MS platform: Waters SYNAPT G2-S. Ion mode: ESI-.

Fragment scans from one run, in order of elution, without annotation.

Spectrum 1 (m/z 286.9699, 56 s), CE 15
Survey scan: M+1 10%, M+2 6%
96.0198:11 96.9604:12 111.0095:4 124.0151:19 155.9520:5 167.0200:100 167.8816:3 167.8931:4 210.9690:4 276.7969:3

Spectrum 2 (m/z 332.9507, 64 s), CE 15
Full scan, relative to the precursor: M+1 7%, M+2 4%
87.0091:72 96.9610:64 108.9890:65 111.0070:40 111.0106:86 131.0849:51 167.0205:75 228.9433:100 228.9523:39 291.7725:45

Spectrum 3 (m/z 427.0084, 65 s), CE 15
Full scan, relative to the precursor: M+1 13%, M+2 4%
87.0081:32 96.9612:11 111.0080:100 130.9962:15 151.0005:16 191.0190:80 218.9883:26 234.9823:16 234.9892:14 238.9903:11

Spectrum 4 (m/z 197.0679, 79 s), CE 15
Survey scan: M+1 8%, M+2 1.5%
72.0461:62 97.0388:35 98.0374:25 119.0507:40 140.0450:100 162.8380:73 197.0654:62

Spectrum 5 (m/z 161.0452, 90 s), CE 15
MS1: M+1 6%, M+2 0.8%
91.4242:24 161.0447:100

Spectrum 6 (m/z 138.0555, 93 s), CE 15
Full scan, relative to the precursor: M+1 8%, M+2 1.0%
92.0499:36 108.0436:37 109.1490:45 136.0163:76 136.0404:16 138.0542:100

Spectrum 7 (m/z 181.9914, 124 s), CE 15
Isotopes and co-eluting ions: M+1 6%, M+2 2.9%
105.9598:3 181.9913:100

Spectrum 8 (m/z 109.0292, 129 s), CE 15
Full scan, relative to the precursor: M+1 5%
71.1960:17 81.6871:10 101.6226:17 109.0315:100

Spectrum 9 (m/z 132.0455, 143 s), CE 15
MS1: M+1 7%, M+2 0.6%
131.0413:57 132.0199:48 132.0439:100 132.0475:48

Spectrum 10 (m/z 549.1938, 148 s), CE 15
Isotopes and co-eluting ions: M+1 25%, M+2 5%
127.0509:5 145.0604:5 163.0765:30 164.0826:4 207.0655:88 208.0714:5 287.0213:100 288.0244:10 309.1043:4 324.3583:4

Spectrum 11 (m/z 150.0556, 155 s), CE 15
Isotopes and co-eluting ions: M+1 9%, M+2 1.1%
70.4830:100 150.0551:100

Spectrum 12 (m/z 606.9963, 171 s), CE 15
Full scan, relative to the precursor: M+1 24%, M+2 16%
79.9578:3 107.0500:10 187.0067:100 188.0097:9 397.0010:24 398.0040:4 398.9976:3

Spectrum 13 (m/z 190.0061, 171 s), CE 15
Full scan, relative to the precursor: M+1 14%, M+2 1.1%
107.0502:100 108.0537:20 109.0558:12

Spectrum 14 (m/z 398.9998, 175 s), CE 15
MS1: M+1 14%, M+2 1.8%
107.0502:63 108.0537:27 187.0067:100 188.0096:49 189.0030:52 189.0119:8 190.0064:5

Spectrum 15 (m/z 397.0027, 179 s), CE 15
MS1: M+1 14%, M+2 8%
107.0507:32 187.0074:100 188.0098:13 189.0039:5 221.0806:3

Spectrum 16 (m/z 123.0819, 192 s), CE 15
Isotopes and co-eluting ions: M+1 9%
55.8633:100 79.8568:83 116.1672:96 119.2316:96

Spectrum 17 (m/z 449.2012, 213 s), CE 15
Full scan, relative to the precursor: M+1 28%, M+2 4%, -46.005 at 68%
85.0281:10 167.1069:10 189.0890:13 193.0565:11 207.0632:12 248.0950:46 275.1302:13 383.1292:100 384.1388:31 449.2030:24

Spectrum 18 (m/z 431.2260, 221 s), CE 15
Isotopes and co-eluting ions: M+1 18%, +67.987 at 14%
113.0235:24 195.8807:20 227.0150:24 233.0788:20 255.1568:31 259.1839:20 361.9456:22 387.1982:100 387.2063:68 388.2024:45

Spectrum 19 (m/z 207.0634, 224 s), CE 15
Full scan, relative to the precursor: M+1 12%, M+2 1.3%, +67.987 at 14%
73.0043:51 113.0392:57 126.9934:49 128.9909:60 135.0466:71 149.0579:48 159.0468:43 163.9956:77 164.0487:97 192.0396:100

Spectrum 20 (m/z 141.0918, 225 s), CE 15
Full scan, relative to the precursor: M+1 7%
113.0384:8 116.0522:100

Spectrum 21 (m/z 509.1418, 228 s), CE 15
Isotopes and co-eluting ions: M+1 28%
154.9930:67 199.1324:78 251.9670:78 258.1680:100 261.1143:71 299.0746:100 317.1128:83 348.2827:67 409.2627:98 445.1863:83

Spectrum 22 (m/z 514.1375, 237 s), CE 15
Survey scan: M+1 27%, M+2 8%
151.0048:3 159.0451:3 272.1281:100 273.1312:14 349.0173:5 514.1404:21

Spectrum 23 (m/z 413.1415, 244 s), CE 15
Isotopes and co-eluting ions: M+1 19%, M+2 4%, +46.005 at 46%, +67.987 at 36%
113.0241:33 116.0519:15 234.1117:19 236.1042:16 274.0547:15 303.1962:15 319.0561:15 325.0381:14 345.1539:100 395.1576:15

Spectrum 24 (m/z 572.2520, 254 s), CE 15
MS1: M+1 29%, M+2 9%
79.9573:1 96.9598:10 97.0723:1 209.0790:2 266.0884:1 349.2021:1 525.2334:2 526.2416:1 554.1471:1 572.2515:100

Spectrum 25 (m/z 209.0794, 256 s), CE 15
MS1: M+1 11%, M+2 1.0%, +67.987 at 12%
141.0917:100 142.0948:5 163.0743:14 181.0831:8 209.0795:30

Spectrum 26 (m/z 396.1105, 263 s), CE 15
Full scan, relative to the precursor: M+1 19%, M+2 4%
79.9560:5 140.0737:4 147.0447:14 148.0526:11 168.1023:39 228.0088:9 316.1540:95 317.1557:8 317.1628:7 396.1101:100

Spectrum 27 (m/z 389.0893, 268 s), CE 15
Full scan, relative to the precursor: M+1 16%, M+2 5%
96.9595:40 113.0267:42 151.1134:52 181.0488:40 207.1494:38 213.1097:46 213.1484:34 235.0969:100 294.1105:33 389.0855:58

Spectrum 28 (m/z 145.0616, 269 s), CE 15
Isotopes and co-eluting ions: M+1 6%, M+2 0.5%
144.0446:100

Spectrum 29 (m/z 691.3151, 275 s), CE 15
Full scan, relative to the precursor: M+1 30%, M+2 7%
345.1548:100 346.1578:15

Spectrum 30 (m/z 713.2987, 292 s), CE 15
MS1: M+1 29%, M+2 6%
113.0244:4 345.1550:100 346.1579:17 347.1612:3 713.2983:94

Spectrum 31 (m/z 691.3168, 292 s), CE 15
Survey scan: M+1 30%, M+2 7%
345.1553:100 346.1584:17

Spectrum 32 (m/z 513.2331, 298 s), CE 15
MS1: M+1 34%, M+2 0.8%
102.9360:56 102.9716:62 174.9540:57 205.0859:100 214.0632:89 241.0735:66 260.1202:85 368.0370:59 399.0744:95 470.9918:66

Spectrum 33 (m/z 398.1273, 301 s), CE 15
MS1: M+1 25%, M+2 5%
147.0463:3 148.0530:12 161.0594:5 217.0860:9 234.1129:4 318.1707:100 319.1754:20 320.1776:4 398.1271:40

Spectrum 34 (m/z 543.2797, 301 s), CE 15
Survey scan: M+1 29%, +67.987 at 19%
85.0304:2 92.0267:1 114.0352:2 225.1290:2 265.1471:2 277.2224:2 326.8417:2 337.2383:2 477.2172:2 543.2799:100

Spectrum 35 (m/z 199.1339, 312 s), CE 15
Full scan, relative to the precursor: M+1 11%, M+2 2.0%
75.9986:33 83.8988:26 95.0488:58 125.0613:32 138.0957:30 143.0729:33 155.1091:100

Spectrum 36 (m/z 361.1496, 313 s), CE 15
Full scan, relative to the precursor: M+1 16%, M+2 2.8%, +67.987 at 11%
139.9557:42 146.0611:58 146.8637:36 160.9667:39 186.0596:55 188.1399:38 200.1299:34 216.1144:34 288.9373:37 361.1504:100

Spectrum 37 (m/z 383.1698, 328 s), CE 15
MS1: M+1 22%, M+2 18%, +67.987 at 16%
96.9612:55 113.0245:100 113.0287:54 165.1278:65 209.0781:70 209.1190:99 211.1338:65 243.8771:80 347.7951:63 383.1707:96

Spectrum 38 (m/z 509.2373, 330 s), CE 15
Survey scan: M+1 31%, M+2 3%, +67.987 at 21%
157.0147:40 266.0799:34 283.1469:53 285.1842:51 289.0681:86 333.2052:100 335.2260:35 373.7504:40 445.2018:44 467.1198:55

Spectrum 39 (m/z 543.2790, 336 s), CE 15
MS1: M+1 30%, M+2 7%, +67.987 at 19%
75.0087:1 85.0296:1 113.0249:1 337.2387:1 349.2347:1 425.2543:1 461.1429:1 525.2699:1 526.2709:1 543.2794:100

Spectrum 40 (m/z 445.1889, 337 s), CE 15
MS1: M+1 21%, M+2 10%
170.0600:4 193.1600:8 228.0122:4 237.1495:5 367.1702:5 385.1620:7 415.1745:13 415.1841:4 416.1837:6 445.1878:100

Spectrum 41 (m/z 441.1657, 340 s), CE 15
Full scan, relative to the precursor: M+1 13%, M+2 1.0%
86.0340:42 118.0241:26 218.1299:45 219.1376:100 220.1437:67 263.1252:30 316.9473:27 327.0281:100 331.0249:25 441.1667:46

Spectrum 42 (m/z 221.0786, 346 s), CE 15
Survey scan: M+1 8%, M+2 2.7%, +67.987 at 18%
108.0528:100 191.0063:51 197.8587:80 205.0837:51 208.9717:68 221.0751:63

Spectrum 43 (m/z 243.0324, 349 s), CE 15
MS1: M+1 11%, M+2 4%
96.0526:5 121.0291:7 122.0662:5 135.9040:4 148.0530:100 149.0545:6 163.0750:21 164.0858:7 168.1483:5 224.8629:5

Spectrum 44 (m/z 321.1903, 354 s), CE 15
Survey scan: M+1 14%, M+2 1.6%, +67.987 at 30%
129.0560:14 134.0727:9 174.0903:4 182.0600:5 198.0915:5 198.1125:5 208.0471:7 223.0200:4 243.1035:5 321.1890:100

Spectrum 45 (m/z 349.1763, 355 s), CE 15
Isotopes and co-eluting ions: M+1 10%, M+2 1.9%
147.0419:56 191.0686:24 203.0695:18 215.1100:13 222.1238:16 239.1279:45 243.0940:12 261.1086:26 283.1238:16 305.0979:100

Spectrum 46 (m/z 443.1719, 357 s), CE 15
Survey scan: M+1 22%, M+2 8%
96.9602:9 179.8807:1 259.1790:4 313.1912:2 377.2149:1 383.1481:5 413.1621:12 414.1572:1 414.1663:4 443.1714:100

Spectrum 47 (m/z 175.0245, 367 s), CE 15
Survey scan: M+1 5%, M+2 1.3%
102.9703:56 108.0572:75 118.9677:100 150.0086:100

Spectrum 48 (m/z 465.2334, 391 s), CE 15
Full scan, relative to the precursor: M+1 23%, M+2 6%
299.0196:17 311.9914:7 327.0146:28 342.0373:26 357.0608:60 358.0617:6 372.0829:66 373.0876:13 387.1081:100 388.1113:29

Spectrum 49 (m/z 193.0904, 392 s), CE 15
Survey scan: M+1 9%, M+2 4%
153.0921:100 157.8972:29 159.8896:47 178.8788:41 193.0912:39

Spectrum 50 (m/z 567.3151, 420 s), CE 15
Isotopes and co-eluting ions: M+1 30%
113.0241:21 329.2486:23 367.1580:100 372.2906:28 391.2802:33 391.2887:31 392.2452:43 501.1626:23 511.2906:50 567.3109:60

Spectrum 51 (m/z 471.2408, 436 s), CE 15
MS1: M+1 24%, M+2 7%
96.9601:6 471.2404:100

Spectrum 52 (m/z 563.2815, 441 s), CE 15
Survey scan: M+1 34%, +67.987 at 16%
85.0284:21 116.9281:69 129.0182:22 391.2834:48 400.0774:21 495.2827:21 495.3118:100 496.3160:34 497.2748:20 505.3164:33

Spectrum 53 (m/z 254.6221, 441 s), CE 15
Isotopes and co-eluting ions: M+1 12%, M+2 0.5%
96.9611:11 97.0226:13 99.9283:17 116.9295:14 178.1349:13 191.1441:20 193.1603:28 195.1667:15 237.1493:100 238.9891:25

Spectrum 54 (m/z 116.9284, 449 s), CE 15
99.9254:100 100.1288:10 100.9252:11 101.9240:11 116.9272:51

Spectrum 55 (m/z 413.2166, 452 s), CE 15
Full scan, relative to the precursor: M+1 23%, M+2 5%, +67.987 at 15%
79.9580:23 89.0238:30 187.0062:31 219.1749:23 239.0604:35 279.1585:25 345.1933:28 369.2289:31 371.2142:30 413.2131:100

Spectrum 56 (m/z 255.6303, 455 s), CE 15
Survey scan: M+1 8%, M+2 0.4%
95.0511:38 96.9620:100 116.9253:42 159.0898:38 183.0120:28 191.0413:22 193.1596:53 195.1718:39 211.1742:33 239.1627:22

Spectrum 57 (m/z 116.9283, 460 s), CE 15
99.9244:100 99.9492:10 99.9615:8 101.9242:12 116.9297:52

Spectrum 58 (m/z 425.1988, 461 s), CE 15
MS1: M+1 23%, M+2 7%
63.9171:21 96.9593:42 184.8796:30 200.9481:27 235.1675:79 327.8101:26 337.1542:43 361.2234:23 381.2646:25 425.1980:100

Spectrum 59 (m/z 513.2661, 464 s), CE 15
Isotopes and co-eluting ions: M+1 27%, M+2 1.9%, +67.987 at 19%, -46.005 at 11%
116.9285:16 245.1154:15 306.2143:20 320.2271:13 381.2272:11 432.3073:100 433.3099:30 433.3294:15 433.3956:14 513.2675:89

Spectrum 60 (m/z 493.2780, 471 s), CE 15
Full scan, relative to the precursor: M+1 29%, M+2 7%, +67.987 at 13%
85.0296:4 117.9231:2 273.8221:1 361.2253:1 398.7873:1 421.9241:1 434.3368:2 477.2488:1 491.5727:1 493.2791:100

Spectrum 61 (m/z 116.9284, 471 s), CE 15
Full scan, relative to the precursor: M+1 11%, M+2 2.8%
99.9252:64 100.9263:13 101.9243:11 116.9301:100

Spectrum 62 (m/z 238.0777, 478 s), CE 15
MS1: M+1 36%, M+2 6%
76.9700:31 95.9551:15 96.9592:43 102.9581:18 140.0257:23 146.9040:25 148.9023:28 150.9166:100 168.0323:14

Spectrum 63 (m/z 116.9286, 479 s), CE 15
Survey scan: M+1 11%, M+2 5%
51.9167:22 52.0494:35 66.0370:34 87.0025:14 99.9270:100 99.9303:22 101.9257:25 109.1363:13 116.9273:46

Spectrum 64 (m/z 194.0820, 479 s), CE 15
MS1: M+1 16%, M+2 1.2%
128.0167:100 150.9151:36 159.8907:64 159.8944:24 176.8951:83 178.8994:83 194.0796:79

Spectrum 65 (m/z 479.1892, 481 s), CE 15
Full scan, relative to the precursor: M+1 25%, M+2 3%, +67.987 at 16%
101.9352:100 102.9338:41 113.0247:41 195.1405:57 210.8473:32 227.0313:55 257.1558:55 269.1399:59 330.7740:44 356.2722:36

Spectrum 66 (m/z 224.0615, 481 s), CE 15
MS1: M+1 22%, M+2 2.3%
96.9610:100 146.0707:32 153.6356:36 159.8910:30

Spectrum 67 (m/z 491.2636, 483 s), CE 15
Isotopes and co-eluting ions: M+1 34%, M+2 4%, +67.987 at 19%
113.0243:3 114.0260:4 116.0112:4 129.0209:4 227.8933:3 315.1972:5 393.1754:5 425.2585:4 447.2287:3 491.2622:100

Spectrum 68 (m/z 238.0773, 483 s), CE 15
96.9605:29 99.9238:20 135.0467:43 149.0553:21 150.9155:100 150.9215:20 174.8847:20 180.9839:37 208.0867:24 238.0810:40

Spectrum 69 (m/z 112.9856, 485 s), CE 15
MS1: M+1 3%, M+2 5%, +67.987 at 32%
97.9325:15 99.9249:100

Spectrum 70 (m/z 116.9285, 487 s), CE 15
54.9928:27 70.9955:9 91.9878:11 99.9257:100 100.9267:8 111.0076:13 116.9293:43

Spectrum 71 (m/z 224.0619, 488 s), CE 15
96.9605:100 98.9588:32 100.9330:12 165.9693:18 191.9612:21

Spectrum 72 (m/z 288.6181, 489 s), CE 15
96.9595:42 137.0629:42 187.0048:75 214.1874:100 226.8765:72 263.0312:53

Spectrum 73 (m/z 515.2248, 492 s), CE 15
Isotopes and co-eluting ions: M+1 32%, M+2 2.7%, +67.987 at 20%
113.0237:12 129.0233:6 130.9651:9 227.1766:26 227.1826:6 271.1702:100 272.1758:14 340.1575:12 365.1697:6 447.2372:6

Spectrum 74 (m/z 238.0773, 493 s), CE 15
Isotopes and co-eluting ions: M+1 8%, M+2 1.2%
96.9600:47 132.9075:100 148.8979:31 150.9143:30 151.1632:16 179.8911:15

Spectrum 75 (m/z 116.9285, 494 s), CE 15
59.0551:22 85.9413:26 88.9628:21 91.9919:69 99.9272:100 116.9288:63

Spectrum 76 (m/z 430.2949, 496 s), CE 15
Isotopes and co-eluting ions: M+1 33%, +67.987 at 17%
127.0513:38 160.9030:100 190.8932:38 232.8265:56 238.9972:44 243.8341:40 256.9415:49 300.1632:90 319.1879:40 385.2883:51

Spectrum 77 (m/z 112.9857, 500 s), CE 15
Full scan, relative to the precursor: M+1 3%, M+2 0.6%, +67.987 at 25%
81.9368:88 99.9277:100

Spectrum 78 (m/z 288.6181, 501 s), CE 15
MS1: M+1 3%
100.9341:49 117.9269:63 177.0352:44 187.9254:100 230.8353:54 243.1009:71 244.8815:39

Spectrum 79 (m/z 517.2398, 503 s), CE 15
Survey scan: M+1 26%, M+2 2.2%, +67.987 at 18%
449.2531:100 450.2569:27 451.2597:7 517.2384:13

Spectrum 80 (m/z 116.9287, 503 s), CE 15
99.9262:100 100.1105:9 100.9253:10 101.9240:11

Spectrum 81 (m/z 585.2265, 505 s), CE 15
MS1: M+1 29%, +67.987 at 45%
244.9145:48 252.9657:100 346.8029:41 360.8299:55 440.1280:86 449.2563:45 453.8162:57 461.2275:48 502.1545:50 544.3205:52

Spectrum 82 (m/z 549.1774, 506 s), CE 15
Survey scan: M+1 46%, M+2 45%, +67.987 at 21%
126.9483:62 194.9074:57 220.9555:78 248.9608:45 256.9998:98 280.8341:45 284.9095:93 302.8156:45 483.2379:100 549.1805:62

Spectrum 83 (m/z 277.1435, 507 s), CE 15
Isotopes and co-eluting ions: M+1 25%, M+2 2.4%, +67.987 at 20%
94.8551:100 107.9576:39 147.0102:63 174.0490:42 174.8625:42

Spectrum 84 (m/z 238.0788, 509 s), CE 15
132.9055:100 146.9120:40 149.0529:65 150.0580:40 176.0403:56 179.0584:45 179.0639:42 194.0835:49 195.1729:55 207.0402:49

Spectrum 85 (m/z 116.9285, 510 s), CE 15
90.0797:71 99.9273:100 100.9251:88 101.9251:37 116.9280:23

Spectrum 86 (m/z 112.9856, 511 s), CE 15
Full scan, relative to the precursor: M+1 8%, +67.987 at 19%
53.7109:9 97.9302:19 99.9254:100 101.9194:9 103.4494:9

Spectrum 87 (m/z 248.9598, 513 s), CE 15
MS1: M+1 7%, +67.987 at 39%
114.9320:59 116.9260:62 232.8272:100

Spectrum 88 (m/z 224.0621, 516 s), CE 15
66.6692:34 96.9606:47 100.1512:49 119.4873:40 156.1470:32 169.0638:100

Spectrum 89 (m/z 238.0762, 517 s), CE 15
96.9601:53 130.9110:72 131.9113:32 132.9043:100 149.1459:25 149.8998:30 150.9165:93 176.9303:23 178.0502:28

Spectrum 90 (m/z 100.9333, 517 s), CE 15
99.9244:65 100.1459:100

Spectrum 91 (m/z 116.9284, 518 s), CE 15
62.0299:12 71.0479:10 99.9253:100 104.1393:13

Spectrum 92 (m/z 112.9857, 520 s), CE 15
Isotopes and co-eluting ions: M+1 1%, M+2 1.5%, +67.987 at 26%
97.9315:41 99.9243:100 99.9281:80

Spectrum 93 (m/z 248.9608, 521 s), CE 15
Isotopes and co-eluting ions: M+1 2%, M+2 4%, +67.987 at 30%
106.0421:84 165.0547:100 211.1329:51 232.8293:38 237.0305:59

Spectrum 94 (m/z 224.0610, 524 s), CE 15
57.8470:50 96.9611:100 163.4419:67 182.0103:57 196.2853:58 200.0965:65

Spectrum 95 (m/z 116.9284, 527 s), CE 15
51.0484:9 51.9487:32 68.9982:11 92.9291:15 99.9247:100 99.9765:9 101.9183:16 101.9249:17 116.9294:24

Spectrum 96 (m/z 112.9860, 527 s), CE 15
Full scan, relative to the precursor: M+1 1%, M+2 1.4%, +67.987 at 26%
99.9256:100

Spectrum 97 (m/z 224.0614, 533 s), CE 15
53.7504:74 60.7429:87 188.0378:96 197.0666:100

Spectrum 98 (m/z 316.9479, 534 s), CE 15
99.9442:100 112.9842:52 116.9299:81 125.9266:55 128.9295:71 166.0883:87 191.0141:100 219.1503:61 247.1736:58 272.7887:68

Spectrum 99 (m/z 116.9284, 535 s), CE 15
54.9870:12 56.0442:20 76.9954:15 80.9089:20 95.0552:15 99.9246:38 99.9276:100 100.9274:16

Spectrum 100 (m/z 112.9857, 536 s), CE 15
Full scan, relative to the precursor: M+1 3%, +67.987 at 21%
83.9308:12 97.9306:24 97.9344:8 99.9254:100 105.1021:11

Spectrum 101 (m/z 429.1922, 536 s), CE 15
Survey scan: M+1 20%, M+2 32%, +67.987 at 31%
100.9339:100 117.9268:57 131.0500:53 160.8918:78 164.0371:67 219.9479:82 250.7749:61 361.2007:94 386.7742:82 387.1183:63

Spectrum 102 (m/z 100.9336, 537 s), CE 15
99.9263:100

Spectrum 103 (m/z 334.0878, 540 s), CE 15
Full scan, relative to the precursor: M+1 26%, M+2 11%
114.9352:38 116.9313:73 176.8609:100 225.0884:62 241.0161:44 249.0623:42 256.0525:31 265.1486:44 266.9206:50 288.9814:31

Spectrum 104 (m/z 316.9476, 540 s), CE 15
99.9301:43 133.0274:51 136.8960:51 139.0211:57 171.1338:43 172.1042:100 182.9151:92 238.0530:46 248.9435:49 297.8576:46

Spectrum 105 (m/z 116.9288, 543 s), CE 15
63.9314:13 65.0050:15 65.9599:20 86.0061:12 99.9247:100 100.0495:13 100.9252:15 100.9343:20 114.8626:17 116.9290:27

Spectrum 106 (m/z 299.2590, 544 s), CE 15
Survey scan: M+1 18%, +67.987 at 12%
100.9322:13 116.9277:73 116.9321:34 117.9297:54 167.0341:12 253.2524:13 256.7991:15 259.0511:13 267.0100:17 299.2563:100

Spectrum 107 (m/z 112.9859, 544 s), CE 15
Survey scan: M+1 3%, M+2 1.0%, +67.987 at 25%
67.9440:51 97.9305:81 99.9263:100 106.8969:54

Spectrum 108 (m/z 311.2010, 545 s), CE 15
100.9327:48 114.0401:27 116.9274:29 119.0504:34 155.9125:23 171.0442:17 183.0121:100 198.0333:21 223.8901:17 297.2500:33

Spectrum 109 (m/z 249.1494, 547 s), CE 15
78.0745:9 159.8927:10 195.0952:11 205.1546:13 205.1627:51 206.1653:13 249.1501:100

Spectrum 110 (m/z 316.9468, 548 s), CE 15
88.0505:26 99.9267:77 114.9349:93 116.9283:100 121.0697:30 136.8928:56 190.0557:47 199.8504:33 226.1243:40 272.2264:40

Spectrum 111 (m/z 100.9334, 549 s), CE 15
99.9266:100 100.9342:93

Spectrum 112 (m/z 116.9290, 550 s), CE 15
71.0068:34 99.9268:100 100.1254:21 100.9261:79 102.1128:47 110.8640:57 112.0676:22 116.9267:31

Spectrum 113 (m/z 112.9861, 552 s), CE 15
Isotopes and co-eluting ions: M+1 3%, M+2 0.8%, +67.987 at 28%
99.9258:100 102.0045:36

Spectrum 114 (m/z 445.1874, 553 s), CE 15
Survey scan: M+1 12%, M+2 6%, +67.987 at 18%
71.0139:80 72.0096:100 186.0554:80 269.2155:91 279.1883:71 308.8445:91 309.1524:80 311.1699:77 401.2754:91 415.1923:69

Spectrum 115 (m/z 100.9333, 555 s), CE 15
68.6611:100

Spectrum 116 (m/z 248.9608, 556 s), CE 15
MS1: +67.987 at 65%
112.9849:59 132.2242:100 159.8898:76 233.8310:76

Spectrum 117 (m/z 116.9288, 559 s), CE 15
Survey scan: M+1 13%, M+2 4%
99.9250:100 99.9347:31 100.9272:64 101.9272:33 116.9280:57

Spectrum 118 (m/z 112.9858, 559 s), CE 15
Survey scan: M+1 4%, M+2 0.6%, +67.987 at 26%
99.9208:73 99.9264:100
